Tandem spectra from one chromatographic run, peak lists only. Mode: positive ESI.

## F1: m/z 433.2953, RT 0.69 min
197.010 1553
198.989 1111
213.005 3159
214.984 4311
229.000 9999
230.979 932
231.016 363
232.995 2702
247.011 4419
248.990 1284
267.088 1516
281.104 1996
283.082 1435
297.098 865
299.077 776
433.296 5859

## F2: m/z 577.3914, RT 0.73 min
240.982 6860
254.961 9999
254.997 6523
256.976 4033
258.993 1784
268.977 5205
270.992 2151
272.972 2285
274.987 3076
325.075 7475
339.091 3735
341.107 1306
409.168 4875
411.186 1794
423.183 1413
493.262 2739
495.277 1316
509.291 1086

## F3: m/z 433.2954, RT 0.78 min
197.010 2130
198.989 1200
213.005 3288
214.984 3857
229.000 9999
230.980 823
231.015 587
232.995 2171
247.010 4316
248.990 1150
267.089 1564
281.103 2221
283.083 1460
297.099 1002
299.076 1198
301.093 458
351.181 534
433.295 5981

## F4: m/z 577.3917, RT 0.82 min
240.982 6835
254.961 9999
254.997 7343
256.977 4733
258.993 1869
268.976 5527
270.992 3325
272.971 3054
274.988 3242
289.001 1273
325.075 6630
339.091 3210
409.168 5756
411.185 1482
423.184 2097
425.204 1337
493.262 3354
495.276 1904

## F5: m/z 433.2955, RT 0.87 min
197.010 1878
198.989 1417
213.005 2754
214.984 3562
228.977 474
229.000 9999
230.980 917
231.016 693
232.995 2442
247.010 3586
248.989 967
267.089 1683
281.104 1479
283.084 800
297.099 1233
299.079 857
433.295 5595

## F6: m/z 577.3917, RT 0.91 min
240.982 6537
254.962 9999
254.998 5410
256.978 3982
258.993 1542
268.977 4516
270.992 1991
272.973 2433
274.986 2961
325.075 6918
327.091 1503
339.092 2722
409.169 4013
411.183 1781
423.184 1512
493.261 2309
495.279 1570
509.291 1260

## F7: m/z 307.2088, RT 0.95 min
84.044 608
84.080 438
153.002 994
155.018 1841
171.013 9999
215.138 487
221.100 701
223.117 1250
239.111 4150
243.169 595
279.091 548
307.210 3100

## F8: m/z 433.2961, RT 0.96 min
197.010 2001
198.989 1362
213.005 3213
214.984 3579
217.000 412
229.000 9999
230.979 972
231.014 456
232.995 2568
247.010 4091
248.990 981
267.088 1769
281.104 1748
283.083 1350
297.099 993
299.078 1091
433.295 6518

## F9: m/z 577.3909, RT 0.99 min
240.982 6537
254.962 9999
254.998 5986
256.978 4467
258.993 1168
268.977 4875
270.992 2367
272.973 2646
274.987 2408
325.075 6528
327.091 1511
339.091 3828
409.169 5087
411.185 1720
423.185 1719
425.205 1474
493.261 2746
495.275 1791

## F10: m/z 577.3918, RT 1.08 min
240.982 7529
254.961 9999
254.997 6874
256.977 4753
258.992 1715
268.977 4343
270.992 2032
272.971 2417
274.987 2807
325.075 6762
339.054 1360
339.091 4023
341.107 1301
409.169 5849
411.183 1421
423.183 2453
493.261 2712
495.275 2324

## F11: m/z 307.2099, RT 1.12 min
84.044 527
130.049 310
153.002 1020
155.018 2104
171.013 9999
221.101 482
223.116 1349
239.111 4069
307.210 3254

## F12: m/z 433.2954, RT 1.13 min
197.011 1711
198.990 901
213.005 3691
214.985 4465
216.999 422
229.000 9999
230.979 928
231.015 589
232.995 2477
247.010 3930
248.991 1109
267.089 1533
281.103 1877
283.083 1755
297.099 914
299.078 937
351.182 343
433.296 7172

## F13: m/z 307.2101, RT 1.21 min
84.044 445
130.049 390
153.002 1081
155.018 1850
171.013 9999
221.101 368
223.116 1198
239.111 4404
307.210 2741

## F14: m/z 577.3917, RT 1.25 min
240.982 6303
254.961 9999
254.997 6450
256.977 4116
258.993 1478
268.977 4751
270.992 2069
272.971 2617
274.987 2499
289.002 1193
325.075 6215
327.091 1263
339.091 3059
409.169 5366
411.181 1415
423.182 1573
493.259 2333
495.277 1689

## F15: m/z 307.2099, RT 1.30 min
84.044 362
153.002 1088
155.018 1997
171.013 9999
221.101 517
223.117 1261
239.111 4262
307.210 3178

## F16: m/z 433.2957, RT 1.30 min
197.010 1747
198.990 1439
213.005 3513
214.984 4021
229.000 9999
230.979 972
231.016 646
232.995 2754
247.010 3579
248.990 1304
267.088 1529
281.103 1817
283.082 1317
297.100 796
299.079 1076
351.181 368
433.296 5786

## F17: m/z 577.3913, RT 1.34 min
240.982 6547
254.961 9999
254.997 6616
256.977 4304
258.992 1720
268.976 4536
270.992 2873
272.971 2619
274.987 2363
325.075 6811
327.092 1710
339.091 2925
409.168 5693
411.183 1896
423.185 2027
425.206 1496
493.263 2539
495.276 1776

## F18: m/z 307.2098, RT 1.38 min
84.044 446
130.049 407
153.002 1138
155.018 1695
171.013 9999
221.102 388
223.117 1153
239.111 4135
307.210 3125

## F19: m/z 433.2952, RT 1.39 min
197.011 1511
198.990 1515
213.005 3125
214.984 3730
229.000 9999
230.980 731
231.016 572
232.995 2005
247.011 3977
248.990 901
267.088 2339
281.104 2138
281.133 370
283.083 1285
297.098 1212
299.078 811
351.181 312
433.296 6508

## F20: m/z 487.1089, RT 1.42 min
84.959 758
107.048 9999
161.011 498
170.995 870
174.990 847
178.985 680
189.006 685
193.001 2790
201.005 826
217.000 505
219.016 4995
237.027 3806
239.021 778
247.011 592
277.021 4860
295.032 6415
383.062 6889
441.104 966

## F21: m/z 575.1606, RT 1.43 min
107.048 5776
132.979 534
150.990 1258
174.990 711
190.985 1327
193.001 2649
208.995 4397
219.016 3161
237.027 2524
239.021 790
249.026 904
267.037 660
277.021 4860
295.032 7167
383.062 9999
395.099 529
411.079 554
441.104 2153

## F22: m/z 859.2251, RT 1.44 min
107.048 4755
178.978 893
196.989 446
206.957 1373
216.978 515
234.988 3816
236.983 519
264.999 578
275.019 674
278.994 385
292.994 9999
295.025 1025
323.017 3581
351.035 2330
353.030 1024
379.028 543
399.035 2148
457.077 2527

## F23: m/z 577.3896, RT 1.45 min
107.048 1980
240.982 6298
254.962 9999
254.998 5952
256.977 3879
268.976 5048
270.991 2512
272.973 2280
274.987 2578
325.075 7201
327.092 1339
339.092 3681
385.067 2583
409.169 4677
411.184 1636
423.183 1852
493.260 2250
495.278 1537

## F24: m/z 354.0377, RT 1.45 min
95.015 1090
131.088 583
141.970 1322
149.960 1122
158.996 617
161.960 627
178.978 906
181.965 732
194.972 1782
199.975 2822
208.988 617
209.996 1012
212.982 718
220.988 1374
225.991 957
232.988 1858
249.991 2458
354.037 9999

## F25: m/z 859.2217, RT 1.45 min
107.048 4533
178.978 1051
206.957 1393
234.988 4150
264.999 437
275.020 603
289.970 581
292.994 9999
295.026 945
323.018 3430
351.035 1997
353.029 701
354.037 446
378.023 609
379.029 841
381.025 368
399.034 2304
457.077 2636

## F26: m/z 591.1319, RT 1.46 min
107.048 9145
130.979 387
148.952 1047
166.962 393
178.978 502
196.988 322
206.957 2871
234.989 3974
236.983 341
264.999 1276
275.020 516
292.994 9999
323.015 1066
351.036 1157
399.035 460

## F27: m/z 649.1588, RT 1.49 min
98.975 2966
107.048 4187
116.985 1006
158.995 9999
177.006 6645
215.021 567
219.016 3537
233.032 2925
237.027 583
251.043 666
275.042 4309
307.068 641
335.062 3530
353.074 5663
441.104 2015
483.113 1465
497.117 712
603.156 390

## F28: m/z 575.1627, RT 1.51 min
107.048 7031
132.980 650
150.990 972
161.010 565
170.995 598
189.006 864
193.001 2401
208.995 5214
219.016 2964
237.027 2817
249.026 1185
277.021 4631
295.032 6782
335.027 527
383.062 9999
395.100 590
441.103 1337
517.130 551

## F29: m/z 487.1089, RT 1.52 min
84.959 643
98.975 748
107.048 9999
116.985 472
170.995 784
174.990 735
178.985 606
189.006 537
193.001 2712
201.006 748
219.016 5039
237.027 3437
239.022 558
247.010 593
277.021 4755
295.032 5854
383.063 6362
441.102 917

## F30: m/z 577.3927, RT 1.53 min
240.982 5253
254.961 9999
254.997 6249
256.977 3862
258.993 1315
268.977 4563
270.992 2307
272.971 2344
274.986 2942
325.075 7314
339.091 3051
341.070 1142
409.168 5161
411.182 1694
423.184 1317
425.199 1152
493.263 1954
495.277 2029

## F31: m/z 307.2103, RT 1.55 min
84.044 389
153.002 1020
155.018 2140
171.013 9999
221.101 481
223.117 1664
239.111 4870
239.134 382
307.210 3401

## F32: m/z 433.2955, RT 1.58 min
197.010 1396
198.989 1368
213.005 2352
214.984 2851
229.000 9999
230.980 965
231.018 406
232.995 1966
247.011 3845
248.989 912
267.088 1359
281.104 1622
283.083 997
297.098 906
299.078 562
301.096 516
335.092 763
433.296 6054

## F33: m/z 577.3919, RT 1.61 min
240.982 6679
254.961 9999
254.997 6791
256.977 3186
268.977 4965
270.992 2142
272.971 2820
274.987 2446
325.076 7670
327.091 1833
339.091 3515
341.106 1448
409.169 3979
411.184 1659
423.184 1748
425.200 1544
493.262 2575
495.277 1903

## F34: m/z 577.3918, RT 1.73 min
240.982 6850
254.961 9999
254.997 6493
256.976 3752
258.994 1345
268.976 3542
270.991 2257
272.972 2103
274.987 2412
325.075 5781
327.091 1482
339.090 3540
341.069 1471
409.168 4641
411.185 2163
423.182 1485
493.259 2522
495.281 1432

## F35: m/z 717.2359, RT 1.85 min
107.048 6874
129.030 579
153.052 340
171.062 7250
185.041 1854
301.071 876
309.093 1583
333.114 1040
377.151 343
439.154 9999

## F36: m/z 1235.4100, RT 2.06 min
107.048 3564
245.062 6625
361.108 9950
629.201 9999

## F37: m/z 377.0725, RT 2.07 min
98.975 3679
112.990 2268
116.985 2834
131.001 3711
134.995 1658
149.011 2333
158.995 3281
173.011 9999
177.006 3999
191.021 5834
201.006 4267
215.021 1274
219.016 2553
233.032 2365
243.086 3996
247.048 884
257.031 3147
275.042 3171

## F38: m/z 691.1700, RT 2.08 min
98.975 1794
107.048 6928
158.995 2467
173.011 9999
177.006 2693
191.021 5610
201.006 6791
219.016 5239
233.032 5878
257.032 7626
261.027 2990
275.042 7431
317.052 9018
349.078 1622
377.073 7768
395.084 4816
483.113 2169
525.127 2502

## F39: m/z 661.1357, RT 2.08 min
107.048 4914
132.957 738
174.968 4021
186.968 564
187.005 514
198.967 848
215.970 513
216.978 5195
228.978 572
230.995 826
234.988 801
258.988 1683
275.991 1351
276.999 4721
295.010 1525
347.041 746
375.036 644
393.046 9999

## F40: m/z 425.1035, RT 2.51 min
107.049 394
157.046 346
174.064 275
249.715 267
294.225 321
299.296 277
363.104 5927
381.116 1282
404.131 336
425.103 9999

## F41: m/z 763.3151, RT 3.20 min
91.869 663
119.851 620
215.058 1808
219.016 2651
237.027 3530
385.116 655
415.172 752
493.220 698
497.219 1178
515.225 915
537.247 2272
555.256 1787
594.485 612
633.715 687
717.309 8227
763.313 9999

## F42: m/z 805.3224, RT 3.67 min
213.042 2178
215.058 1645
219.016 5883
237.027 9979
239.058 1265
341.089 2678
359.098 1376
367.105 1617
385.114 1344
415.178 1404
433.187 1340
441.191 1488
459.202 1507
537.249 1495
699.299 2946
717.309 7900
745.305 9613
759.321 9999

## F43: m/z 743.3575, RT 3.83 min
129.977 376
145.905 394
186.901 392
317.351 413
351.140 2168
356.717 423
501.952 417
683.336 9999
725.365 667
743.361 6625

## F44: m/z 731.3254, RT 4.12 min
98.975 498
219.017 1791
237.027 3020
239.058 582
241.074 948
367.105 682
385.115 1157
441.193 1107
459.201 598
505.259 653
523.269 2915
541.281 8300
559.291 1229
564.292 769
685.324 3061
703.333 7148
726.342 534
731.327 9999

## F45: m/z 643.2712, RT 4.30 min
171.013 948
213.042 3069
215.059 1321
223.064 807
241.073 1710
259.085 680
265.074 862
283.085 1081
399.181 1168
415.176 1112
417.157 753
431.173 685
537.250 778
583.252 4565
597.270 9999
601.265 4111
615.281 6620
638.300 1731

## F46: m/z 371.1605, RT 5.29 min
85.064 580
91.985 423
101.059 569
116.922 366
123.069 456
129.054 960
147.065 1119
149.906 384
175.108 409
338.706 394
371.159 9999

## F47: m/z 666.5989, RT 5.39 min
153.002 1238
155.018 2178
171.013 9999
194.029 520
391.303 1810
407.297 358
643.583 1728

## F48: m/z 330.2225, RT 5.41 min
153.002 1123
155.018 1878
171.013 9999
194.029 313
221.101 575
223.117 951
239.111 3684
307.210 2457

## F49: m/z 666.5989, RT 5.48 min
153.002 1114
155.018 2134
171.013 9999
194.029 506
391.303 1907
407.299 380
643.583 1662

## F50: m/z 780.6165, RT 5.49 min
197.010 1410
198.990 727
213.005 1966
214.984 2993
229.000 7553
230.979 699
232.995 1267
240.983 596
247.010 2037
254.961 1434
254.997 579
267.089 960
281.102 1138
283.083 890
325.076 759
433.296 3259
601.482 9999
747.559 845

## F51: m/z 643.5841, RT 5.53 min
153.002 845
155.018 1908
171.013 9999
194.028 402
391.304 2370
407.293 334
602.486 660
643.583 2174

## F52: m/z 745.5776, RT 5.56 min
240.982 6410
254.961 9999
254.997 5922
256.976 3940
258.993 1359
268.977 4575
270.992 2654
272.972 2424
274.987 2986
289.002 1062
325.075 4189
339.091 2622
409.168 2370
423.183 1082
493.262 1363
577.352 1244
604.533 1008
663.462 1068

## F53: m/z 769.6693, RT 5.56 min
197.011 1849
198.990 1118
213.005 2988
214.984 4165
217.000 439
229.000 9999
230.980 904
232.995 2658
238.001 413
247.010 3405
248.989 1520
252.018 521
267.087 425
281.105 633
283.084 420
299.079 411
449.290 446
769.670 9594

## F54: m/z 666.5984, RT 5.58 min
153.002 1006
155.018 2164
171.013 9999
194.029 527
391.303 1925
407.298 392
643.583 1653

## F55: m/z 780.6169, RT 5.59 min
197.011 1083
213.005 1872
214.984 2435
229.000 6244
232.995 1416
240.982 770
247.011 2097
254.962 1211
254.996 881
267.088 1042
268.976 741
281.103 1297
283.082 796
325.075 781
339.092 698
433.295 3466
601.482 9999
747.560 869

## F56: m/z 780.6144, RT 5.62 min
197.010 908
198.989 539
213.005 1581
214.984 2447
229.000 6713
232.994 1105
240.982 814
247.010 1445
254.961 1188
254.997 958
267.088 775
268.976 597
281.105 823
283.082 688
325.075 884
433.295 3620
601.482 9999
747.557 839

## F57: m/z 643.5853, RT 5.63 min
80.948 695
114.841 573
153.002 1366
155.018 2429
171.013 9999
182.033 647
255.050 678
391.305 2261
589.713 640
643.584 2269

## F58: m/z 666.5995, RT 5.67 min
153.002 1105
155.018 2158
171.013 9999
194.029 531
391.303 1791
407.298 420
643.583 1597

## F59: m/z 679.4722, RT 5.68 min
118.119 100
213.010 85
223.129 93
227.049 86
293.879 101
313.273 275
367.206 2468
423.232 1514
679.471 9999

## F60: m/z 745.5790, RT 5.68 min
240.982 6054
254.961 9999
254.997 6249
256.977 3134
257.012 1102
258.993 1438
268.977 4633
270.992 2593
272.972 2234
274.987 2519
325.075 4101
327.090 934
339.091 2741
409.169 2546
423.184 1185
493.261 1048
495.277 900
663.464 1037

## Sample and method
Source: Cucumis melo
MS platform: Q Exactive
Run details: material: seed radicle; treatment: fengycin
Project: Bacterized roots 3 (missing samples)
